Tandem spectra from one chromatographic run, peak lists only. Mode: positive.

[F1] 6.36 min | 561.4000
133.1098 2
136.0815 3
137.0980 2
142.9407 2
158.9616 2
162.0935 2
323.2589 6
340.2107 2
342.2291 2
355.3196 2
427.2124 3
440.3535 2
456.0272 2
497.2269 2
503.2542 2
503.3180 2
530.3816 2
541.1800 2
544.3980 2
559.2835 2
559.3690 3
561.3954 100

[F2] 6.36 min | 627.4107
117.9986 3
119.0299 3
142.9359 3
195.1428 4
226.9513 3
313.2808 4
321.1252 3
324.2585 3
325.2578 3
391.3029 3
422.3484 3
424.8964 3
459.2887 3
541.3189 3
561.3902 4
564.1759 5
596.6683 4
601.2568 3
607.7994 3
619.2512 3
624.4306 3
627.4040 100

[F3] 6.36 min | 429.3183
107.0054 10
109.1053 7
142.9374 23
143.0026 8
188.0983 9
190.9891 9
195.0928 8
226.9573 9
231.0867 8
295.2440 8
296.6992 8
301.2141 8
306.8185 8
308.2286 8
329.1856 11
333.1888 10
337.1633 9
338.1727 11
384.2444 9
410.2354 8
427.2107 100
429.3145 76

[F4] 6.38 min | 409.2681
133.0857 4
134.0854 2
166.0953 3
177.1158 2
183.0260 2
250.1222 3
254.1497 3
258.0565 2
308.1723 2
315.1440 4
318.1910 4
319.1954 2
325.2682 4
345.2332 3
393.2191 2
398.2735 3
406.2569 11
406.7563 5
406.7884 2
407.2644 4
407.7593 3
409.2650 100

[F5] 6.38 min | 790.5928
117.0859 4
133.0855 12
134.0923 4
177.1280 6
221.1404 5
226.9426 5
268.1771 5
315.3049 5
384.2409 5
393.3236 8
406.2186 4
427.2098 9
534.5662 5
707.4945 5
721.8998 5
724.4635 6
747.4043 5
773.5705 16
774.5739 5
786.4995 5
787.5942 5
790.5872 100

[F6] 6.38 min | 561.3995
142.9361 3
158.0797 2
179.0947 3
185.1188 2
192.9445 2
193.1906 2
199.1350 3
225.1592 3
244.1587 2
247.1721 2
252.2039 2
288.9211 3
323.2573 4
324.2575 2
385.3458 3
424.9134 2
490.1785 3
519.2435 2
529.9698 2
559.2905 4
559.3533 2
561.3969 100

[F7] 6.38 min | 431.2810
147.1161 6
179.1053 8
199.1279 9
210.1164 6
226.9516 6
265.2550 6
274.1715 7
307.6762 7
329.1872 24
330.6894 7
372.2380 6
396.1807 8
396.3907 6
398.2831 6
407.1980 7
420.2936 7
420.7906 6
428.2167 15
428.2672 12
429.2245 6
429.3155 44
431.2794 100

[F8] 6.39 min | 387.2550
133.0851 6
152.0574 2
155.1004 3
177.1120 6
199.1244 5
225.1114 2
243.1552 3
254.1420 3
270.1788 2
278.0873 3
285.1613 3
296.1764 5
339.2500 2
348.2054 3
376.2654 3
377.2621 3
384.2484 3
384.7441 11
385.2457 7
385.2928 6
385.7438 2
387.2510 100

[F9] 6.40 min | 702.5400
117.0936 2
133.0853 8
134.0900 3
177.1116 7
221.1415 3
227.1947 3
283.1717 2
315.2910 2
353.2177 2
427.2158 3
503.3023 3
504.3045 2
614.3386 2
646.4274 2
685.5102 14
686.5145 6
687.5216 2
694.6120 2
699.5160 4
700.3494 2
700.5240 2
702.5344 100

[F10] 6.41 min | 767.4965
111.1166 3
152.0746 4
251.1903 4
258.2835 4
277.0886 4
283.1885 4
288.9278 3
327.1453 4
431.2466 4
446.8388 3
510.2350 4
529.8781 3
541.1852 4
563.8504 3
679.4283 4
697.9153 3
720.9374 4
723.4552 8
723.9385 3
764.5187 4
765.4883 6
767.4888 100

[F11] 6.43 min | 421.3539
89.0583 8
133.0844 13
147.9960 9
151.0979 8
152.1064 8
170.1037 8
177.1107 13
178.1131 8
195.1216 10
239.1460 67
288.9213 8
315.2849 13
316.2931 13
317.0298 8
378.3296 8
387.2535 34
387.7490 8
419.1784 10
419.1964 11
419.2764 96
419.3406 9
421.3483 100

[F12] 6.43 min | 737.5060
133.0823 2
173.0522 2
189.1399 2
284.1504 2
313.8766 2
325.1754 2
355.7964 3
377.2232 2
392.7296 2
473.2603 2
494.0723 2
495.2852 2
531.3770 2
584.2541 2
617.9893 1
619.2268 2
652.8135 1
665.5320 2
702.5812 2
723.8577 2
733.4961 2
737.5009 100

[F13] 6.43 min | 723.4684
165.0949 3
270.9774 3
324.8991 3
356.0330 3
384.2381 2
384.7519 3
390.2919 3
421.3308 3
489.2047 2
490.8922 3
532.1755 2
547.3232 2
595.3907 3
620.4507 3
663.4611 2
674.3358 2
679.4312 6
719.4915 3
720.4348 3
721.4778 7
721.5503 5
723.4630 100

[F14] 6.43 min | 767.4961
158.9592 5
215.1457 6
251.1190 6
313.2669 5
328.1719 5
418.9973 5
426.2844 5
432.9260 5
441.2647 5
565.4391 5
663.4638 5
680.6923 5
723.4680 6
724.4464 6
726.8971 5
742.4604 5
751.5229 5
752.4999 5
764.5482 5
765.4822 8
765.5209 10
767.4908 100

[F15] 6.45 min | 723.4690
171.1567 2
177.1146 3
215.1282 3
223.1714 2
226.2174 2
227.2363 2
270.2472 2
323.2545 2
376.2496 2
385.2478 2
406.2646 3
517.2902 3
526.3969 2
635.4224 2
642.4928 2
654.4366 2
679.4274 7
721.3852 2
721.4715 6
721.5300 3
721.5636 2
723.4658 100

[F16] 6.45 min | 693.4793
158.9642 1
164.1500 1
251.0766 1
285.1779 1
307.2650 1
323.1507 1
348.2050 1
469.3180 1
498.9061 1
509.3314 1
539.4315 1
570.2624 1
573.8135 1
589.4612 1
607.1129 1
634.3994 1
646.5483 1
671.4291 1
672.5074 1
681.0463 1
690.5261 1
693.4743 100

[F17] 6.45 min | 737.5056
147.1135 4
237.0151 3
246.1591 3
274.1745 4
329.2110 4
377.7452 3
387.1996 3
391.2006 4
394.2376 5
428.2055 3
500.1027 4
512.3318 4
564.2896 4
638.6022 4
641.4841 4
662.0501 4
665.4844 5
707.8983 4
723.2259 3
733.5460 3
734.5441 4
737.4999 100

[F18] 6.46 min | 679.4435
107.0446 3
297.2412 3
340.2072 3
341.1586 3
341.7250 3
362.2253 5
362.7300 3
383.9987 3
415.2940 3
424.7120 3
549.0845 3
587.2887 3
598.4470 5
635.4143 4
635.5027 3
661.4575 3
662.8595 3
677.2590 3
677.4240 13
677.4528 9
677.5345 4
679.4361 100

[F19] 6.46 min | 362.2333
97.0981 3
133.0892 4
161.0639 4
177.1088 4
205.0893 3
219.9925 3
233.0717 6
249.1283 3
254.2837 18
255.2855 4
274.1737 4
277.0920 5
316.2010 3
321.1140 3
322.2461 3
330.7259 3
340.2131 5
340.6866 5
342.2966 26
343.3024 4
360.3094 10
362.2316 100

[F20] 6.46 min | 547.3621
119.0473 9
133.0685 8
169.1886 9
173.0827 9
177.1095 15
183.2117 10
283.2888 10
305.1566 10
325.1933 9
362.7187 9
363.1574 11
369.3327 10
371.2246 28
403.2328 8
421.8170 9
459.3187 10
529.3779 28
530.3725 10
544.3627 11
545.2742 12
545.3623 35
547.3589 100

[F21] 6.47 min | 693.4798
210.0815 1
231.9922 1
316.9445 1
382.2844 1
384.2379 1
390.9053 1
408.7572 1
457.3244 1
499.3505 1
519.3426 1
545.2853 1
590.5873 1
615.1570 1
646.6644 1
672.4916 1
672.5329 1
689.5276 2
690.5162 1
690.8344 1
691.4229 2
691.4622 1
693.4761 100

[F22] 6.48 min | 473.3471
133.0845 3
150.0587 4
177.1121 4
184.9750 4
232.1317 4
233.0757 3
239.2324 3
261.1185 4
269.8775 3
271.1542 3
296.1886 4
343.3124 3
352.8217 3
356.1943 3
365.1751 3
409.2644 4
426.2965 3
449.2396 3
471.3259 6
471.4131 3
471.7458 3
473.3428 100

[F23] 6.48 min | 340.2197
100.9901 5
133.0822 4
146.0171 5
164.9618 5
174.0721 5
177.1209 4
183.0824 5
187.0298 4
189.0459 4
207.0950 4
227.1043 4
233.0650 9
257.1138 4
265.1571 4
277.0930 10
296.0721 6
302.1613 5
305.6970 5
318.1978 7
318.7115 4
338.3484 4
340.2178 100

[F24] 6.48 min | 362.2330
133.0855 9
177.1096 6
189.0412 15
207.0921 5
233.0664 11
254.2791 16
255.2803 6
274.1716 8
281.2823 5
283.2015 7
286.3153 6
295.0388 5
303.1134 7
321.1216 6
340.2184 5
340.7193 5
341.2578 6
342.2987 23
343.2986 6
347.1436 9
360.3111 13
362.2307 100

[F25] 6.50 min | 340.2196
103.0365 4
133.0823 4
145.0154 10
146.0990 4
152.0622 4
161.0692 5
175.0504 4
183.0744 4
189.0414 18
190.0470 4
193.0356 4
205.0893 5
206.0967 5
221.1327 4
227.1050 4
230.1590 5
233.0692 14
277.0954 6
318.2046 5
318.7111 5
321.1170 4
340.2169 100

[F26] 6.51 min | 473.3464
153.0406 6
156.9456 6
164.0685 6
166.0989 8
171.1150 6
188.0821 5
240.9689 6
287.1408 6
289.1273 5
295.0800 6
305.1511 5
321.1182 5
331.3814 5
350.9104 5
367.3274 6
373.2022 6
409.3210 6
436.8275 6
439.1351 5
451.7576 5
470.2128 6
473.3426 100

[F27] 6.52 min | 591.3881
131.0832 5
167.0776 5
170.1546 6
175.1426 5
177.1108 6
221.1382 6
299.1411 5
318.2049 10
318.7011 6
319.2130 6
340.2189 7
340.7172 7
340.9309 5
407.1878 6
466.3925 6
509.4040 9
547.3493 9
548.3608 6
589.2957 7
589.3919 26
589.4780 6
591.3856 100

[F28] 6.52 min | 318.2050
130.0462 4
145.0121 8
149.0123 4
163.0376 4
189.0386 6
196.0810 4
205.0153 4
205.0859 3
226.0948 5
227.1022 12
233.0674 7
237.0599 4
249.0624 5
251.1997 3
252.1625 4
274.1747 4
277.0960 12
278.0959 5
296.6925 4
297.2001 4
303.2281 4
318.2046 100

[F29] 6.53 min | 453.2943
96.0888 7
166.0886 6
199.1503 7
210.1157 9
276.1454 6
288.2346 8
296.1648 7
318.7153 6
329.1887 7
332.7524 7
351.1942 8
387.7528 8
395.2343 6
422.3733 6
425.7710 6
431.7302 6
434.1030 7
442.2980 11
450.8178 11
451.2238 6
451.2820 8
453.2931 100

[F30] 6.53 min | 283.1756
115.1108 55
123.1097 70
125.0941 66
183.0636 58
185.1512 51
199.1138 71
207.0149 57
223.1982 59
249.0341 49
267.2684 61
268.2682 54
268.2943 100

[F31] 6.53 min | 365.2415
102.0671 6
109.1033 6
133.0838 15
134.0887 6
184.8885 9
193.2044 6
199.1278 6
205.1891 6
207.1009 6
274.1779 7
275.1675 6
293.0936 7
301.1176 7
309.1780 6
325.1647 6
340.2110 7
350.7762 5
362.2293 31
362.7370 12
363.1610 7
363.2316 21
365.2398 100

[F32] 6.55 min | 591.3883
140.0289 3
221.1323 4
233.0666 3
242.2094 5
247.2001 4
296.7014 4
318.2048 6
318.7260 3
339.7083 3
340.7250 3
362.2386 8
378.2678 3
407.1932 5
423.1836 3
452.2866 3
509.4015 5
547.3436 7
588.4122 4
589.3069 4
589.3906 12
589.4665 6
591.3859 100

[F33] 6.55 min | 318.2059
124.0767 4
133.0848 5
162.0658 3
172.1006 3
174.0749 3
176.0367 3
183.0798 3
189.0405 6
193.0357 4
205.0864 6
207.0522 4
211.1996 4
227.0967 4
233.0656 9
234.0655 5
236.9447 3
251.1335 3
259.0913 4
277.0937 5
296.1883 9
296.6986 4
318.2036 100

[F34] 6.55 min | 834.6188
133.0860 12
134.0945 8
147.0629 8
159.1012 9
163.1546 8
178.1184 8
221.1385 17
271.2547 8
301.1798 8
309.1380 8
318.2146 11
327.2064 8
339.2756 10
365.8985 8
371.1558 8
531.2625 8
553.4291 11
663.5159 8
751.5125 14
758.6219 8
817.5859 11
834.6114 100

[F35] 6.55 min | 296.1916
131.0399 5
149.0244 3
161.0609 8
163.0300 5
171.0369 4
179.9559 4
182.0714 5
183.0780 4
189.0412 11
195.1374 5
205.0875 8
207.0530 10
212.9503 4
215.0648 4
233.0690 8
235.0613 4
239.1495 4
240.1694 4
274.1835 5
277.0951 12
279.7325 4
296.1921 100

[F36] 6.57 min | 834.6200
127.1437 8
133.0839 24
142.1661 6
177.1171 13
226.9485 7
344.9927 7
348.2052 9
354.2065 6
381.2309 7
389.2821 6
398.2074 7
399.8892 6
553.4319 11
554.4189 9
560.3206 8
561.2114 7
578.9935 7
736.4261 7
817.5827 15
818.6025 7
826.4251 7
834.6103 100

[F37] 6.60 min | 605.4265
133.1052 5
159.0017 5
199.1051 5
206.0108 4
289.1880 5
297.0626 5
318.2142 5
333.2387 5
349.2195 5
386.1856 5
401.0040 6
409.2603 8
457.2520 5
469.3281 5
491.2270 5
537.6621 6
560.4284 5
561.2014 5
602.3355 6
603.3104 16
603.3543 9
605.4215 100

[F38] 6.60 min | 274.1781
109.1011 2
130.0437 2
139.0452 3
139.1517 2
145.0181 2
149.0045 2
161.0653 2
163.0552 3
171.0263 2
182.0685 2
183.0740 2
189.0423 9
195.1705 2
217.0092 3
233.0687 11
237.9381 2
241.1200 3
242.1224 2
249.9833 2
251.0827 2
272.2905 7
274.1777 100

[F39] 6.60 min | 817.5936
125.1296 6
221.1371 7
249.1469 7
271.0492 7
293.2603 7
309.1878 13
315.2865 10
318.2000 7
353.2196 8
424.1704 7
439.8940 7
467.1747 6
515.2051 6
540.4717 6
638.4106 8
687.4224 6
721.7543 7
751.5142 100
752.5162 29
753.5319 10
815.4989 12
817.5878 36

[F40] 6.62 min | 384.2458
133.0854 8
155.0960 4
175.0556 4
177.1133 7
178.1103 3
196.0837 7
205.0950 3
218.0984 5
221.1329 4
233.0681 8
265.1635 4
271.2657 5
277.0966 7
284.1335 3
293.1373 5
296.1867 7
296.6855 3
303.1112 4
357.2545 3
362.2276 4
365.1397 5
384.2448 100

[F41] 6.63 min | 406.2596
133.0870 13
140.0406 6
151.0943 6
177.1089 8
183.0436 6
183.0788 10
188.1011 15
192.9996 6
227.1013 6
233.0696 9
253.1623 7
259.1380 6
293.1466 7
307.1709 11
308.1273 6
318.7045 6
341.2211 6
374.6569 6
384.7567 7
385.7440 6
403.2472 10
406.2582 100

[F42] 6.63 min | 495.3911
133.0851 100
135.1013 11
163.9513 10
169.1941 16
170.1943 10
177.1112 76
178.1193 10
213.2249 17
221.1332 23
257.2471 39
258.2446 14
265.1684 16
283.1739 16
301.2722 28
302.2734 13
327.2019 49
328.2030 23
451.3575 14
461.3516 14
465.3769 12
493.2943 10
495.3896 68

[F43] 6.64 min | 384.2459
124.0798 4
133.0840 7
174.0670 4
177.1104 8
188.1040 4
220.1373 4
229.1035 4
233.0706 9
246.1998 4
249.1130 4
259.0815 5
265.1632 4
271.1264 4
272.1385 4
274.1799 4
277.0946 5
303.1109 4
321.1145 6
362.2296 9
362.7379 6
365.1417 4
384.2447 100

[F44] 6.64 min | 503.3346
214.1819 6
215.1838 8
221.1424 7
224.0584 4
252.1684 5
258.2062 4
267.1611 4
274.1760 8
287.1476 4
296.6963 4
302.2516 6
314.2670 7
318.7151 4
319.1340 9
355.1775 5
371.1597 4
415.1540 4
483.7660 4
485.3550 4
501.3346 17
501.4124 5
503.3340 100

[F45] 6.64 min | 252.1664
95.0867 5
124.0789 6
139.0496 14
152.0525 6
157.0928 4
159.0320 7
161.0631 11
163.0580 5
172.0980 5
175.0531 6
179.1425 4
179.1745 5
207.0534 6
212.8632 6
213.1420 6
215.0670 5
222.1440 6
230.1501 6
230.2466 6
231.0522 5
233.0685 9
252.1654 100

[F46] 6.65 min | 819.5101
177.1113 14
265.0961 8
272.1156 10
297.1844 10
309.1975 7
313.2741 7
326.2855 8
375.2044 9
417.2271 9
441.2722 10
455.2417 7
551.2323 8
594.8423 9
687.1677 7
751.5157 100
751.5988 8
751.6870 7
752.5207 56
777.0364 8
817.5211 16
817.5958 25
819.5021 26

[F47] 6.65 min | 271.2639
65.0259 39
123.1186 38
126.0487 54
128.1038 47
145.0161 55
161.0670 58
172.1189 50
183.0691 37
188.0303 40
189.0454 59
203.0792 45
215.0582 42
230.1409 43
231.0507 37
233.0690 100
239.0695 50
251.2471 43
252.1691 34
257.1843 64

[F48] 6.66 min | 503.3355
214.1725 18
258.2033 10
270.2391 7
274.1773 21
277.1023 7
296.1923 8
301.2492 8
319.1394 21
325.1970 6
336.3309 6
357.3412 5
359.0778 6
359.2309 6
367.8809 6
397.1716 8
425.1881 6
439.3878 8
486.3565 6
501.3344 29
501.3669 11
501.4232 7
503.3327 100

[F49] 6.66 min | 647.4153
107.0858 3
133.0855 3
177.1105 4
201.0320 4
203.0517 6
245.1579 3
267.1708 3
317.2851 3
318.2110 4
323.1437 2
340.2184 3
348.1978 2
460.2734 3
467.3528 7
475.2413 3
527.3886 2
575.4010 3
576.4162 6
579.4247 3
643.4952 3
645.3967 3
647.4136 100

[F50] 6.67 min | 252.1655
95.0847 4
106.9396 3
117.0358 4
126.0442 3
139.0477 8
145.0159 6
146.0202 4
161.0639 7
163.0554 3
163.1418 3
189.0440 4
215.0582 3
217.1971 4
230.1505 4
233.0680 10
250.1535 3
252.1649 100

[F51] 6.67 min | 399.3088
121.8982 5
123.0413 6
133.0892 5
144.0748 17
149.1095 5
166.0874 11
175.0636 5
188.1011 10
194.9818 5
221.1381 5
232.1289 6
251.0767 5
307.1745 4
331.1678 4
345.6955 5
352.4146 6
354.2216 4
365.2313 7
366.2385 7
374.2219 5
384.2447 4
399.3084 100

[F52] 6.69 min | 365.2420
102.0672 8
111.0433 8
116.0460 7
133.0843 11
155.0988 11
175.0480 7
175.0717 8
177.1105 19
221.1379 23
233.0687 12
264.1347 9
271.1217 8
274.1684 7
277.0963 9
279.1007 8
333.2976 8
355.9020 8
362.2297 34
362.7319 87
363.2332 41
363.7346 20
365.2393 100

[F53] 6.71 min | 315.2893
104.0736 40
105.0749 38
133.0916 52
139.0416 44
145.0184 77
161.0637 54
170.1973 42
183.0760 100
185.1215 43
189.0395 77
205.0923 38
207.0552 37
209.1454 37
229.2211 44
233.0730 43
237.1655 49
251.0737 43
259.0838 38
265.1675 47
274.1796 55
277.0970 75
313.1932 45

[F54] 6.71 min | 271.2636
100.9882 55
109.1013 60
126.0398 74
133.0824 73
133.9748 56
155.1020 48
163.0276 66
167.1420 66
171.0377 62
174.0802 75
183.0733 75
189.0416 100
201.0790 63
211.0985 59
223.2133 56
233.0663 92
233.1916 55
252.1661 55

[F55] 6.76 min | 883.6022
133.0456 10
286.3117 21
287.3161 9
311.2130 11
317.2282 10
344.2314 10
368.7095 15
453.3495 9
468.8197 12
492.1276 10
509.2281 10
596.3671 12
607.3286 10
647.2570 9
651.3751 11
663.4489 10
665.4344 9
707.4933 14
751.5035 15
791.3596 11
796.5415 10
883.5900 100

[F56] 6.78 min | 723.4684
133.0862 9
170.1516 12
171.1593 8
226.2155 10
231.0567 7
233.0787 7
277.0945 8
358.2523 10
362.2262 7
384.2329 8
390.2291 8
401.2316 7
428.2675 19
455.3053 8
521.3816 8
576.4628 8
619.4302 11
663.4639 16
679.4241 20
681.4382 11
721.5048 76
723.4659 100

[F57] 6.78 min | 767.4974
173.9803 9
177.1051 8
221.1389 12
279.2300 9
304.1646 8
336.0936 8
337.2147 8
427.2590 8
430.2097 10
591.3630 8
639.3873 8
679.4150 10
685.5355 11
687.3867 8
699.5129 8
720.3702 9
723.4666 15
725.9586 8
732.0685 11
764.4785 8
765.5226 73
767.4866 100

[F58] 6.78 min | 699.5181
111.1208 9
133.0844 33
161.1145 9
177.1126 29
213.1042 8
221.1340 17
232.1622 7
265.1654 12
283.1783 7
305.1527 10
315.2859 10
363.1587 8
403.3593 8
441.2712 8
503.3049 9
565.3046 8
619.4361 11
635.4077 11
685.5070 55
686.5207 20
697.4565 10
699.5135 100

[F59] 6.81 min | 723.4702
133.0847 7
170.1479 7
193.0468 7
227.2172 9
260.9226 9
263.0681 8
296.1855 10
303.1346 13
345.2257 8
367.1369 7
384.2443 10
385.2519 13
427.6706 7
428.2624 9
447.3143 7
465.3806 11
487.3622 7
498.0977 7
651.3603 7
679.4364 27
721.5015 100
723.4651 84

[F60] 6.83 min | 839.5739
133.0832 9
226.9576 5
309.1906 6
318.2005 5
377.1732 5
423.1950 5
441.2140 9
503.3217 5
505.3018 5
509.8575 6
553.4321 12
581.3715 5
585.1063 5
634.4801 5
707.4863 7
751.5164 5
752.5250 6
760.5585 6
773.5316 5
792.4692 6
837.5063 7
839.5723 100

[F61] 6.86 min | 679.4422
107.0859 6
153.0580 6
309.1996 11
340.2160 6
341.1627 6
362.2274 9
362.7332 6
384.2467 12
385.2520 6
396.3127 24
397.3150 8
431.6933 6
583.2567 6
635.4009 6
635.4109 8
641.2664 6
654.4401 14
675.4689 6
676.4573 6
677.3016 7
677.4808 99
679.4371 100

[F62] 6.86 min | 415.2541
139.0510 5
155.0986 6
161.0629 4
174.0563 5
183.0742 16
195.1070 4
231.0810 4
259.1159 4
273.9179 4
274.1789 100
275.1845 5
277.0942 8
324.1537 4
371.1718 5
372.1686 4
380.2448 5
397.2432 4

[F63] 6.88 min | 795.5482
109.1035 3
111.1210 3
133.0880 3
226.9505 3
286.3088 4
309.2011 3
401.2800 3
429.2919 4
507.1591 4
509.2451 4
509.4061 7
511.4014 3
515.2631 3
663.4591 10
664.4702 3
729.5281 3
729.5699 4
747.4185 5
791.5934 6
793.4370 3
793.4994 6
795.5445 100

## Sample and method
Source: Cyanobacteria
Instrument: maXis
Preparation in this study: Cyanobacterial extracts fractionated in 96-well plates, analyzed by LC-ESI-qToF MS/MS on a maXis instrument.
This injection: method: LC-ESI-qToF MS/MS, maXis
Project: Cyanobacteria
